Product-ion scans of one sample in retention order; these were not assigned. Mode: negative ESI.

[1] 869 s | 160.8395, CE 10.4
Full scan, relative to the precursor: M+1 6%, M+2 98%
mz,intensity
160.8393,100
141.0266,4
140.9977,30
132.8893,5
127.8642,14
119.0260,25
118.0262,33
102.9967,12

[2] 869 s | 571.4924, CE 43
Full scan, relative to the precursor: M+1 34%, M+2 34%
mz,intensity
424.9698,47
423.0001,41
418.9823,66
405.0046,50
394.9770,49
376.9790,81
338.9534,60
320.9975,41
309.0110,57
291.1441,42
288.9977,59
278.9890,57
272.9487,43
258.9764,44
254.9347,41
192.9893,41
186.9906,54
174.9879,65
146.9212,54
146.8634,100
138.9217,48
116.9831,53

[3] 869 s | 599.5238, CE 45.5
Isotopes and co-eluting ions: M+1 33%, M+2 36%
mz,intensity
420.9733,53
416.9773,51
414.9872,46
406.9904,45
402.9777,47
389.9677,46
376.9800,44
364.9844,66
344.9874,45
324.9796,37
317.0016,53
293.0014,43
291.0113,35
280.9809,46
230.9834,40
201.9886,41
192.9465,57
170.9820,40
148.8650,63
146.8638,100
144.8697,43
108.9908,40

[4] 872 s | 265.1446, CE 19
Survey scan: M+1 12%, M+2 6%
mz,intensity
265.1461,100
246.9788,7
245.0014,7
236.9832,7
226.9907,7
216.9835,17
206.9868,7
194.9061,6
183.1202,7
179.0330,7
178.9886,10
151.0386,12
150.9981,7
150.8811,8
148.8605,12
147.0078,7
146.8622,9
128.9897,8
121.0284,6
116.9959,8
112.9809,9
108.0197,6

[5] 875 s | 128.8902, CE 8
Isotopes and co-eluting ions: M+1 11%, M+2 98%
mz,intensity
128.8891,100
109.9956,44

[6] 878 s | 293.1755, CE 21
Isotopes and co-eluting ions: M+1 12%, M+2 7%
mz,intensity
293.1753,100
274.9930,11
274.9724,11
272.9918,11
266.9861,9
256.9878,7
254.9877,28
248.9873,8
244.9829,8
240.9760,8
234.9796,11
228.9794,19
220.0256,9
216.9836,8
213.9861,7
206.9981,9
193.1539,12
183.0108,17
178.9867,9
170.9789,10
144.8693,9
118.9964,11

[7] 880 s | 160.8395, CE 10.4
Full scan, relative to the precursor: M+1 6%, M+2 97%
mz,intensity
160.9980,6
160.8401,100

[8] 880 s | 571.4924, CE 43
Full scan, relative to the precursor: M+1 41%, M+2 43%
mz,intensity
474.9664,38
428.9523,49
426.9967,69
426.9682,40
409.9067,33
402.9751,33
390.9834,76
376.9670,35
364.9786,46
360.9952,50
355.9808,35
348.9822,37
328.9739,39
320.9970,40
292.9882,34
266.9868,40
242.9856,73
162.8378,32
146.8643,100
144.8692,34
122.9868,57
111.0812,36

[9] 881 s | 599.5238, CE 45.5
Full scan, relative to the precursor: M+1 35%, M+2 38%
mz,intensity
436.0034,60
416.9484,60
414.9814,67
398.9375,60
376.9824,100
360.9292,62
352.9735,60
341.0144,75
340.9933,69
333.0241,53
279.9872,66
256.7395,56
254.9854,67
254.7679,83
233.0010,71
221.1181,60
187.9867,84
187.0932,88
163.8292,55
146.8630,58
125.0941,88
121.8997,55

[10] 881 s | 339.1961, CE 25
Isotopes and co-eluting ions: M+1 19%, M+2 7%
mz,intensity
339.1951,100
322.9895,11
320.9919,12
318.9787,10
300.9891,10
298.9912,7
290.9850,17
280.9813,8
278.9796,16
262.9902,7
256.9789,6
254.9852,15
252.9859,9
250.0276,7
236.9914,12
216.9870,26
194.9806,8
184.0137,14
183.0093,64
180.9855,7
166.9887,7
140.9893,9

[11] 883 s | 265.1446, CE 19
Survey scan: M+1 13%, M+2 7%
mz,intensity
265.1440,100
246.9774,11
244.9803,14
240.9897,7
226.9917,7
224.9965,11
216.9902,23
204.9876,6
203.9818,7
192.9893,6
182.9789,7
179.0374,7
178.9880,11
156.9866,6
154.9911,9
148.8585,11
147.0057,11
144.8578,7
130.9696,7
128.9934,7
121.0267,19
116.9874,10

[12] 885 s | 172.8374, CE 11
mz,intensity
154.9900,89
152.9969,43
146.9975,56
139.8670,56
138.8746,14
137.8534,25
131.0757,90
126.9956,69
113.0029,33
111.0094,100
106.9933,84
105.0319,87
104.9871,19
104.0224,75
103.9942,84

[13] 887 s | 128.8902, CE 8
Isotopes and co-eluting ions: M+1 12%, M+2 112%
mz,intensity
128.8895,100
102.9894,10

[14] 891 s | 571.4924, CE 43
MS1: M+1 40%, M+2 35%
mz,intensity
512.9877,39
452.9530,51
397.9865,34
384.9848,34
371.0146,34
364.9852,36
352.9760,33
340.9841,36
339.1848,36
334.9733,49
320.9664,34
316.9823,44
302.9858,39
293.0032,38
292.9825,50
248.9594,45
237.0309,40
210.8301,43
177.0362,39
159.0636,44
146.8663,100
144.8644,44

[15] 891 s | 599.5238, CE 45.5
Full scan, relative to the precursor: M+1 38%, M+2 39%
mz,intensity
433.9894,47
425.9853,43
402.9732,46
391.9730,44
375.0141,48
374.9930,59
374.9709,46
358.9991,56
340.9756,45
316.9840,67
299.0099,54
278.9823,100
275.9888,43
266.9878,50
242.9754,51
209.0023,54
188.0828,45
187.0963,58
150.8777,56
144.8651,52
125.0957,53
112.9181,62

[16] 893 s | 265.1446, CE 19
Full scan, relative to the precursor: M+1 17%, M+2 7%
mz,intensity
265.1442,100
244.9798,20
240.9686,7
229.8824,7
226.9854,10
224.9650,7
216.9892,31
216.9777,15
185.8730,9
182.9744,7
180.9966,6
179.0296,8
166.9839,8
163.0015,7
154.9907,15
148.8618,19
147.0033,13
146.8620,16
135.0255,7
129.0130,6
128.9893,8
105.0339,9

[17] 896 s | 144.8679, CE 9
mz,intensity
144.8668,100
129.0043,13

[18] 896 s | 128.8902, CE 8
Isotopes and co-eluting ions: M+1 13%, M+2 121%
mz,intensity
128.8908,100
104.9943,17
100.9280,24

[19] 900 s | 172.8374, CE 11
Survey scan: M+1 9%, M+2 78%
mz,intensity
155.1278,15
154.9891,46
152.9672,15
141.8877,36
138.8678,20
108.9885,100
105.0034,37

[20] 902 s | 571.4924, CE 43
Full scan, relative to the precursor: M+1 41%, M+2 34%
mz,intensity
484.9644,39
426.9727,40
378.9746,47
376.9752,52
367.9905,41
359.9787,46
352.9615,51
350.0322,39
348.9918,69
336.9879,39
334.9848,47
330.9752,43
326.9643,84
304.9458,41
279.9939,39
232.9848,54
179.0116,49
148.8614,49
148.8484,45
146.8666,100
144.8662,46
130.9930,40

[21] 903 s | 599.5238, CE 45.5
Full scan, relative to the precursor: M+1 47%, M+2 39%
mz,intensity
500.9734,36
451.9586,49
416.9871,57
414.9727,43
404.9987,40
404.9476,40
396.9729,79
376.9792,100
334.9901,52
332.9834,49
330.9927,45
329.0109,41
328.9842,49
326.9784,77
324.9965,55
193.0474,47
190.9582,47
187.0903,43
148.8394,37
146.8645,55
145.0453,46
144.8662,68

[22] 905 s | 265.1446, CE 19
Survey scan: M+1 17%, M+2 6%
mz,intensity
265.1445,100
248.9977,5
244.9866,16
223.0381,5
218.9981,5
216.9851,30
204.9831,6
179.0347,13
179.0112,9
178.9904,32
165.0172,7
164.0075,7
148.8542,10
147.0050,12
146.8594,7
140.9928,7
130.9857,7
129.9967,9
128.9970,6
119.0137,6
117.0139,8
112.9846,5

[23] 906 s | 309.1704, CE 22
mz,intensity
309.1719,41
292.9827,9
290.9856,33
272.9817,9
270.9836,9
244.9840,9
242.9842,21
240.9874,20
224.9961,9
222.9953,7
204.9840,14
202.9898,9
198.0340,8
197.0193,7
194.9859,12
184.0139,17
183.0097,100
178.9858,12
170.0025,8
162.8387,11
160.8396,13
149.0926,13

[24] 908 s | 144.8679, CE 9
mz,intensity
144.8686,100
104.9945,4

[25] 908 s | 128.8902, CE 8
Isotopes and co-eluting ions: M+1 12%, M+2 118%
mz,intensity
128.8887,100
115.9125,18
100.9326,33

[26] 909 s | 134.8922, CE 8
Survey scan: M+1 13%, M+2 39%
mz,intensity
134.8924,100
129.9953,1
114.9956,10
103.1096,10
101.1196,1
100.9186,2
100.1226,3

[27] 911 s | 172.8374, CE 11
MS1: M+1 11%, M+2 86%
mz,intensity
172.8375,62
171.0505,8
155.0367,3
155.0064,32
154.9883,56
153.0186,9
152.9931,100
147.0098,16
145.0323,7
143.9247,28
138.9180,45
137.8725,36
134.0139,5
132.9871,71
130.8712,11
129.0531,56
129.0187,22
123.0058,9
111.0419,11
104.9921,26

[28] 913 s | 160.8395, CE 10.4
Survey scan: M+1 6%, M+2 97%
mz,intensity
160.8401,100
140.9811,7
127.8497,3
118.0245,20
114.9841,14

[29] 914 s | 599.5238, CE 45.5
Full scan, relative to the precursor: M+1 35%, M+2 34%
mz,intensity
398.9967,31
396.9915,28
396.9705,30
384.9920,36
376.9814,79
352.9775,39
346.9811,35
327.9856,31
304.9830,72
300.9893,39
242.9855,46
242.2151,31
221.1233,28
178.9884,33
165.0841,39
152.9927,35
144.8648,100
130.8823,28
122.0578,29
113.0214,31
112.9993,35
108.9861,30

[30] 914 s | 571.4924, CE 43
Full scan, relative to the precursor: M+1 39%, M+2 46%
mz,intensity
482.9765,45
414.9802,54
402.9818,59
402.9667,44
364.9709,48
363.9908,45
359.9828,44
359.3817,43
350.9958,77
349.9977,64
348.9839,64
340.9950,85
328.9972,44
270.9800,77
270.7827,43
249.2122,56
229.0040,49
166.9872,44
148.8594,45
146.9847,51
146.8687,100
144.8682,43

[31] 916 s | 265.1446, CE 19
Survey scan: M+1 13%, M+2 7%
mz,intensity
265.1429,100
248.9866,10
244.9783,10
240.9863,11
237.9852,7
227.0284,7
226.9944,9
226.9745,8
216.9843,41
199.0058,7
179.0344,8
178.9910,15
170.9695,9
166.9779,9
148.8609,16
146.8662,11
141.8615,8
141.0387,7
140.9926,8
121.0270,8
116.9942,15
107.0482,8

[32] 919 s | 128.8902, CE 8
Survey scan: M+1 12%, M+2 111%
mz,intensity
128.8877,100
106.4995,18

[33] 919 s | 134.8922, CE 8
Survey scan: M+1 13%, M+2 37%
mz,intensity
134.8907,100
116.9944,6
108.0709,2
100.9239,37

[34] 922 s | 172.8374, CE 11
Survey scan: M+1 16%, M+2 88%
mz,intensity
172.8340,100
161.0103,98
154.9912,75
151.1978,19
146.9845,9
142.8974,52
138.9085,77
137.8725,27
124.9982,18
124.9827,48
102.9934,20

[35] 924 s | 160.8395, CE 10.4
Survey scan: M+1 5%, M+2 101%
mz,intensity
160.8398,100
113.9786,14

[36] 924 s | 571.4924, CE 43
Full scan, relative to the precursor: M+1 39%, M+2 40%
mz,intensity
512.9734,74
442.9653,53
419.0558,54
402.9742,48
381.9987,60
376.9925,80
373.9581,68
352.9777,50
338.9859,66
332.0025,56
309.9816,53
302.9781,55
292.9776,54
280.1111,53
240.9902,56
232.9837,61
231.0002,57
164.8339,50
146.8631,100
145.0491,54
144.8660,49
138.9131,51

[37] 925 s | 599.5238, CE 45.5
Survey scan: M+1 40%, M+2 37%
mz,intensity
510.9619,59
480.9696,51
440.9954,55
426.9765,53
396.9828,72
384.9848,55
379.0028,58
376.9756,65
366.9929,58
356.9966,62
354.9795,55
346.9886,77
330.9831,51
296.9893,100
252.9870,61
232.9797,56
182.9845,52
154.8792,54
150.8811,67
148.8605,57
114.9123,50
108.9896,54

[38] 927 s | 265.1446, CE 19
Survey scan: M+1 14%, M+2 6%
mz,intensity
265.1441,100
248.9935,7
246.9938,10
245.9772,8
244.9815,16
229.9482,7
228.9879,13
224.9953,11
222.9971,8
216.9807,19
196.9990,18
182.9880,8
178.9919,16
152.9928,9
151.9783,7
148.9971,7
148.8609,16
147.0085,11
146.8656,17
134.9774,9
132.9869,7
121.0193,7

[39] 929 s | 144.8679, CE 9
mz,intensity
144.8679,100
109.5211,4

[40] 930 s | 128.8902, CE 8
mz,intensity
129.0086,11
128.9923,20
128.8903,100
128.8590,21

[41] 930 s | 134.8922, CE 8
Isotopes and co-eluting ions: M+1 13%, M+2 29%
mz,intensity
134.8902,100
117.0019,4
108.0179,14
100.9711,2
100.9234,48

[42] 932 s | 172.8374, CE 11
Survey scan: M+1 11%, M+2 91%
mz,intensity
172.8406,100
152.9941,45
146.0146,9
140.9184,7
137.8603,27
135.0054,22
131.0810,11
129.0920,8
111.0753,18
111.0102,36
104.9921,26

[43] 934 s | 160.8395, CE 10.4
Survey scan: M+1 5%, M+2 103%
mz,intensity
160.8387,100
142.9817,23
140.9938,16
131.0346,9
129.8643,4
115.0292,5

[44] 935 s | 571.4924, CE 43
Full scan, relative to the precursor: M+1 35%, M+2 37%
mz,intensity
445.9841,24
406.9261,25
403.9666,42
398.9513,29
378.9773,37
352.9672,24
338.9749,25
326.9832,26
320.9925,40
319.0044,28
297.2781,24
278.9772,36
242.9812,33
216.9827,32
189.0103,28
164.8309,25
162.8397,24
150.8812,30
148.8621,38
146.8640,100
111.0024,27
108.9897,26

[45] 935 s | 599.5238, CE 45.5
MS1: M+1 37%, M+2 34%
mz,intensity
476.9731,51
462.9806,46
440.9799,39
402.9670,52
383.9813,36
376.9828,56
356.9907,62
352.9814,41
351.9284,33
340.9759,47
279.0239,40
268.9865,55
221.1169,67
206.9834,33
204.9884,33
187.0951,68
148.8572,43
146.8660,100
136.8728,35
125.0947,51
116.9931,34
113.0234,44

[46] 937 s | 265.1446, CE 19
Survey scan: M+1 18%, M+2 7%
mz,intensity
265.1434,100
248.9733,12
247.0047,7
244.9712,7
226.9858,10
216.9814,14
207.0030,7
204.0971,7
198.9942,11
185.8723,7
178.9898,10
174.8802,7
161.0205,8
150.8580,9
148.8600,23
147.0059,8
146.8641,23
135.0015,10
121.0287,16
120.0207,7
116.9921,10
112.9754,7

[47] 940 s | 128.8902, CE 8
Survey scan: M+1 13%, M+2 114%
mz,intensity
129.0125,2
128.9888,26
128.8915,100

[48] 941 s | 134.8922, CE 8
mz,intensity
134.8901,100
116.9907,19
101.9268,2
100.9250,34

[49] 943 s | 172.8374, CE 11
mz,intensity
172.8354,100
154.9895,39
154.9457,14
152.9975,5
142.8765,15
139.8791,4
139.8626,25
138.8719,24
132.9898,19
131.0375,26
131.0056,15
124.9828,47
117.9870,27
102.9862,19

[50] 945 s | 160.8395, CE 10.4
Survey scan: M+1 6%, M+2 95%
mz,intensity
160.8394,100

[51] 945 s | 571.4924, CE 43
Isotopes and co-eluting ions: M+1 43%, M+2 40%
mz,intensity
432.9549,35
414.9751,39
396.9825,37
388.9756,44
352.9865,33
350.9908,33
340.9787,32
322.9890,31
311.0267,33
290.9845,33
282.9930,30
279.0069,51
275.0236,31
268.8013,34
266.9883,31
264.9930,31
181.9916,32
180.9835,31
150.9969,28
144.8671,100
128.8866,43
127.0365,31

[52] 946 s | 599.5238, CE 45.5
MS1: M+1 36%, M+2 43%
mz,intensity
416.9684,62
396.9852,69
394.9755,92
390.9748,68
376.9802,89
364.9861,100
326.9842,66
300.9883,66
290.9791,80
283.9779,66
276.9684,58
266.9617,59
254.7613,57
242.9839,71
228.9798,63
221.1173,86
220.9817,62
210.8365,59
204.9891,58
146.8677,68
144.8662,76
102.9099,58

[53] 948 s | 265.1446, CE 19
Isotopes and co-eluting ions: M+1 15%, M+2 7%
mz,intensity
265.1458,100
251.9791,5
248.9780,5
246.9969,15
244.9870,13
222.9690,8
217.9852,8
216.9867,26
178.9904,24
164.9871,11
160.9760,7
150.8807,10
150.8569,6
148.8596,15
147.0068,11
146.8641,16
128.9928,9
121.0278,9
118.9882,6
116.9936,13
110.9094,6
104.9926,9

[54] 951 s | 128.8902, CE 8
mz,intensity
128.9849,5
128.8913,100
128.8623,7

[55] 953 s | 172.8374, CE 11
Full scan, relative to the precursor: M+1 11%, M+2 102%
mz,intensity
172.8363,100
156.8587,12
154.9920,34
154.9672,18
153.0143,4
152.9845,32
144.9903,8
141.8687,18
134.8880,12
132.9818,10
131.0096,9
130.0382,7
126.9967,7
124.9866,8
111.0019,14
106.9888,19
104.9956,12
104.9746,23

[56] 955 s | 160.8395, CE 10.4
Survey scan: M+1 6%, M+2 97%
mz,intensity
160.8397,100
142.9900,52
119.0119,48
118.0302,86

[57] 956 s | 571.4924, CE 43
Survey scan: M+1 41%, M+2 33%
mz,intensity
534.9820,40
447.9719,40
410.9823,41
376.9764,46
364.9965,40
350.9669,48
338.9915,39
334.9910,41
318.9834,42
304.9598,43
300.9774,50
271.0318,43
204.9854,100
204.8192,39
181.0098,61
154.9936,44
150.8863,48
146.8676,77
142.9930,41
131.0273,44
130.9796,52
125.0954,75

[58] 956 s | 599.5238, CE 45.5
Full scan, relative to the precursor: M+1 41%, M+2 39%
mz,intensity
502.9708,50
418.9620,64
414.9810,53
377.9867,50
376.9850,65
359.0463,62
352.9784,70
341.0051,84
327.9913,54
284.9832,67
266.9818,73
244.9818,50
212.8187,53
210.8368,53
191.0549,52
187.0956,100
154.8898,69
148.8614,58
146.8622,54
144.8650,100
130.8867,57
125.0907,54

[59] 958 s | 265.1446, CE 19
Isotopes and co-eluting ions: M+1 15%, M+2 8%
mz,intensity
265.1450,100
244.9996,8
244.9704,7
226.9928,8
216.9881,24
204.9914,7
198.9985,7
198.9655,6
182.9858,6
179.0342,10
178.9903,12
176.9903,7
154.9932,10
152.9928,5
152.8811,8
148.9699,6
147.0095,5
146.8620,7
128.9987,7
121.0272,13
118.9828,5
116.9939,6

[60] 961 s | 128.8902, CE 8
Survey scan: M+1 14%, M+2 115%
mz,intensity
128.8894,100
114.4473,7

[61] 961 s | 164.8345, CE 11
mz,intensity
164.8349,100
137.0112,9
131.8680,3
129.8683,9
118.0173,2
117.9953,8
116.9938,9
116.0022,7
108.0179,13
105.0135,9

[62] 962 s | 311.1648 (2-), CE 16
mz,intensity
313.1627,6
313.0254,3
312.9995,4
311.1642,100
292.9866,8
290.9873,3
272.9903,4
264.9801,3
256.7622,3
252.9863,3
244.9828,6
232.9843,4
229.9907,3
224.0047,3
216.9899,4
185.0214,3
184.0148,6
183.0092,22
162.8380,4
149.0921,5
144.8642,6
130.9902,3

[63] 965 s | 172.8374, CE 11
mz,intensity
172.8360,100
155.9859,7
155.9018,3
155.0123,10
154.9847,12
154.9717,21
153.0014,7
144.9149,9
137.8731,8
137.8521,5
135.8927,8
133.0016,16
131.0654,3
130.9418,19
129.0521,15
102.9956,20

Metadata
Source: Homo sapiens
Mass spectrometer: Agilent 6550 QTOF
Preparation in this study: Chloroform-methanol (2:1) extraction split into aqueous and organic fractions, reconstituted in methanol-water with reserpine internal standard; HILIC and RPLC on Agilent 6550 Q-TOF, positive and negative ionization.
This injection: method: RPLC negative mode; material: follicular fluid; fertility status: Control; sample source: Follicular fluid
Title: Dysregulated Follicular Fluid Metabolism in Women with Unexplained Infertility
